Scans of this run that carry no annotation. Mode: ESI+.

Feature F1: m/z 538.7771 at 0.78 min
462.2411 : 15
461.7402 : 25
340.1619 : 15
283.1403 : 14
252.1342 : 13
244.1295 : 38
226.1188 : 34
156.0847 : 10
155.0817 : 100
147.0767 : 10
129.1025 : 18
127.0868 : 91
126.0553 : 9
70.0660 : 18

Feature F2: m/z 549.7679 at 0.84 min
549.7676 : 15
399.2062 : 11
398.2029 : 77
301.1504 : 32
252.1342 : 28
244.1290 : 14
226.1197 : 9
204.0981 : 6
195.1133 : 6
156.0844 : 5
155.0816 : 100
147.0766 : 5
127.0869 : 66
70.0659 : 10

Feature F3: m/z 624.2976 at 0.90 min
624.2965 : 21
622.0276 : 100
540.0057 : 12
477.9874 : 4
471.2272 : 14
470.2242 : 47
373.1721 : 13
252.1346 : 12
244.1292 : 21
226.1190 : 5
156.0856 : 4
155.0817 : 44
147.0772 : 4
127.0869 : 17

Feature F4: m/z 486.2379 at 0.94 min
477.2197 : 27
449.2258 : 21
357.1892 : 10
340.1610 : 12
335.1469 : 14
283.1396 : 10
244.1287 : 46
226.1185 : 14
162.1030 : 26
155.0817 : 77
147.0766 : 18
127.0867 : 100
110.0714 : 19
70.0657 : 20

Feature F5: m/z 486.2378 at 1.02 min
477.2202 : 32
449.2240 : 26
340.1613 : 11
335.1468 : 12
252.1098 : 9
244.1294 : 46
226.1181 : 13
224.1137 : 9
162.1027 : 28
155.0815 : 78
147.0763 : 17
127.0868 : 100
110.0718 : 25
70.0657 : 21

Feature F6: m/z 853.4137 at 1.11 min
853.4143 : 26
610.2932 : 4
514.2462 : 2
513.2405 : 8
469.2390 : 4
451.2293 : 2
402.2084 : 3
385.1827 : 4
343.1859 : 3
342.1844 : 18
341.1818 : 100
314.1454 : 3
244.1290 : 16
200.1033 : 4

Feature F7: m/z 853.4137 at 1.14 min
853.4130 : 24
610.2932 : 3
513.2412 : 9
469.2427 : 4
451.2290 : 2
402.2106 : 4
385.1829 : 4
342.1847 : 17
341.1815 : 100
314.1465 : 4
245.1324 : 2
244.1300 : 18
200.1031 : 4
147.0769 : 2

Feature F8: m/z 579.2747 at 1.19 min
579.2736 : 64
467.2240 : 17
367.1967 : 40
353.1446 : 14
311.1810 : 14
311.1360 : 24
310.1756 : 95
273.1194 : 26
252.1342 : 25
216.0977 : 21
213.1232 : 100
155.0817 : 52
127.0868 : 38
126.0546 : 15

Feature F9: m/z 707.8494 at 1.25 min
707.8473 : 100
699.8367 : 11
699.3370 : 21
635.3142 : 13
634.8120 : 12
579.7980 : 8
579.2993 : 12
571.2843 : 8
570.7851 : 15
556.7870 : 11
310.1757 : 11
258.1093 : 11
257.1250 : 15
110.0712 : 27

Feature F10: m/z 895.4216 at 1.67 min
895.4218 : 100
741.3491 : 5
653.3038 : 9
652.3003 : 22
635.2803 : 6
634.2921 : 6
565.2705 : 9
548.2451 : 4
486.2300 : 4
380.1906 : 7
331.1599 : 4
244.1286 : 11
155.0808 : 7
127.0864 : 5

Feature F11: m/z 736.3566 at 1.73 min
736.3560 : 100
728.3434 : 13
727.8442 : 13
663.8243 : 12
663.3235 : 14
607.8108 : 11
599.2933 : 10
585.8012 : 9
585.2944 : 12
258.1071 : 10
257.1237 : 12
214.1284 : 12
197.1020 : 14
110.0712 : 18

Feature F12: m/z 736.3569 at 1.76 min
736.3548 : 100
728.3436 : 12
727.8460 : 13
663.8223 : 13
663.3199 : 15
607.8066 : 10
599.2930 : 10
585.2959 : 10
275.1342 : 8
258.1072 : 11
257.1241 : 15
214.1293 : 12
197.1021 : 13
110.0713 : 20

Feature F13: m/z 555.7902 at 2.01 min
546.7841 : 27
487.7645 : 28
487.2603 : 44
439.2370 : 22
438.7351 : 28
390.7121 : 24
390.2089 : 48
341.6827 : 24
314.1599 : 41
244.1275 : 23
235.1178 : 100
155.0816 : 22
127.0862 : 24
110.0713 : 42

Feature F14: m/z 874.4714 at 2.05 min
874.4703 : 100
721.4007 : 6
720.3984 : 14
632.3550 : 4
631.3515 : 13
623.3468 : 8
478.2817 : 4
477.2790 : 16
380.2276 : 10
349.1855 : 6
283.1755 : 3
252.1331 : 9
155.0808 : 11
127.0859 : 3

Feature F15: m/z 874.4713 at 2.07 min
874.4708 : 100
721.4014 : 6
720.3989 : 14
632.3550 : 4
631.3511 : 13
624.3490 : 3
623.3467 : 9
478.2816 : 4
477.2790 : 17
380.2272 : 11
349.1852 : 7
252.1331 : 9
155.0809 : 10
127.0863 : 3

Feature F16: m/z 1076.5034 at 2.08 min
1076.5028 : 100
1059.4745 : 2
923.4370 : 3
922.4301 : 6
874.4695 : 2
834.3843 : 3
833.3827 : 6
816.3568 : 4
705.3260 : 2
679.3092 : 2
477.2405 : 2
252.1328 : 2
244.1276 : 3
155.0811 : 4

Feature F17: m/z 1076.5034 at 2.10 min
1076.5018 : 100
1059.4764 : 2
923.4327 : 3
922.4292 : 6
874.4699 : 2
834.3853 : 3
833.3837 : 7
817.3619 : 2
816.3604 : 4
705.3268 : 2
534.2636 : 2
252.1328 : 2
244.1286 : 3
155.0811 : 3

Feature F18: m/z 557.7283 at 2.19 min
557.7282 : 100
549.7158 : 20
549.2148 : 38
535.2178 : 22
493.6986 : 20
445.1750 : 18
436.1677 : 17
422.6712 : 23
422.1710 : 41
380.6531 : 30
372.1398 : 27
358.1425 : 25
155.0804 : 31
127.0858 : 39

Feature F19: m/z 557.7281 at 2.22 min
557.7266 : 100
549.7147 : 33
549.2160 : 42
535.2177 : 23
493.6986 : 23
445.1747 : 18
422.6723 : 21
422.1707 : 42
381.1497 : 15
380.6528 : 34
372.1402 : 40
358.1426 : 33
155.0806 : 34
127.0857 : 50

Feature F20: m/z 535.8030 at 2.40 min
535.8021 : 23
380.2261 : 14
254.1584 : 12
245.1128 : 24
244.1267 : 100
227.1002 : 14
195.1115 : 13
176.1093 : 10
162.1119 : 11
155.0801 : 21
147.0751 : 41
129.1011 : 16
127.0855 : 18
70.0650 : 17

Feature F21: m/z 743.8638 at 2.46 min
743.8654 : 24
592.3392 : 7
380.2252 : 6
252.1322 : 5
245.1297 : 14
244.1268 : 100
227.1011 : 7
226.1164 : 9
204.0854 : 6
186.1224 : 12
155.0806 : 12
147.0751 : 19
129.1011 : 15
126.0539 : 8

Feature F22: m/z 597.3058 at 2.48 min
520.7709 : 17
520.2681 : 25
471.7438 : 15
423.7178 : 11
423.2185 : 24
349.1844 : 13
253.1297 : 11
252.1319 : 25
195.1121 : 16
156.0818 : 11
155.0804 : 100
127.0855 : 70
126.0539 : 16
70.0647 : 16

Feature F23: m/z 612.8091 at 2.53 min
612.8087 : 54
466.2731 : 34
464.2463 : 25
367.1948 : 21
349.1849 : 14
270.1428 : 23
254.1590 : 14
252.1324 : 27
213.1219 : 32
195.1116 : 15
155.0804 : 98
127.0858 : 100
126.0543 : 11
70.0652 : 18

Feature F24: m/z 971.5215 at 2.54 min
971.5206 : 100
818.4514 : 6
817.4483 : 13
728.4017 : 6
720.3969 : 5
623.3453 : 6
575.3331 : 2
574.3297 : 7
477.2780 : 4
446.2362 : 2
380.2265 : 4
349.1844 : 5
252.1325 : 5
155.0805 : 4

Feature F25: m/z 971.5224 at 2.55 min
971.5223 : 100
818.4517 : 6
817.4496 : 13
729.4052 : 2
728.4031 : 6
720.3986 : 5
623.3462 : 6
574.3302 : 7
477.2785 : 4
446.2369 : 3
380.2266 : 4
349.1850 : 5
252.1327 : 5
155.0808 : 4

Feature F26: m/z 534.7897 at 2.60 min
526.2926 : 16
477.2770 : 19
380.2256 : 51
283.1740 : 33
252.1319 : 23
244.1270 : 39
195.1112 : 25
167.1163 : 13
155.0800 : 100
129.1011 : 16
127.0856 : 75
126.0538 : 28
98.0594 : 14
70.0650 : 18

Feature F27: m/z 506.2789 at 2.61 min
380.2251 : 71
360.7023 : 29
312.1770 : 29
310.1733 : 41
283.1735 : 52
244.1269 : 100
213.1216 : 49
195.1111 : 71
167.1163 : 36
147.0750 : 27
129.1014 : 37
126.0538 : 81
98.0596 : 46
70.0649 : 30

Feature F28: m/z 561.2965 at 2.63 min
561.2966 : 15
408.2275 : 27
407.2245 : 100
350.1865 : 10
349.1836 : 42
311.1761 : 15
310.1732 : 75
252.1320 : 49
213.1216 : 62
195.1111 : 25
167.1166 : 10
155.0802 : 98
127.0856 : 34
126.0540 : 15

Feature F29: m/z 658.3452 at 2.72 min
658.3457 : 27
505.2768 : 31
504.2741 : 100
446.2337 : 16
408.2268 : 18
407.2235 : 70
349.1822 : 43
310.1720 : 73
252.1310 : 39
213.1210 : 39
195.1104 : 25
155.0796 : 53
127.0851 : 17
126.0536 : 14

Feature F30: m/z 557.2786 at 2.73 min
508.2784 : 36
407.2215 : 71
349.1815 : 34
310.1718 : 55
266.1092 : 100
252.1309 : 41
244.1254 : 72
226.1154 : 40
213.1206 : 44
195.1098 : 32
155.0793 : 90
129.1005 : 31
127.0849 : 51
70.0649 : 44

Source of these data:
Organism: Homo sapiens
Instrument: maXis
Material: saliva
Treatment: before tooth brushing
Time: time point 8
Extract: methanol
Data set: SEED - Saliva Metabolomics
Tags: SEED, Saliva
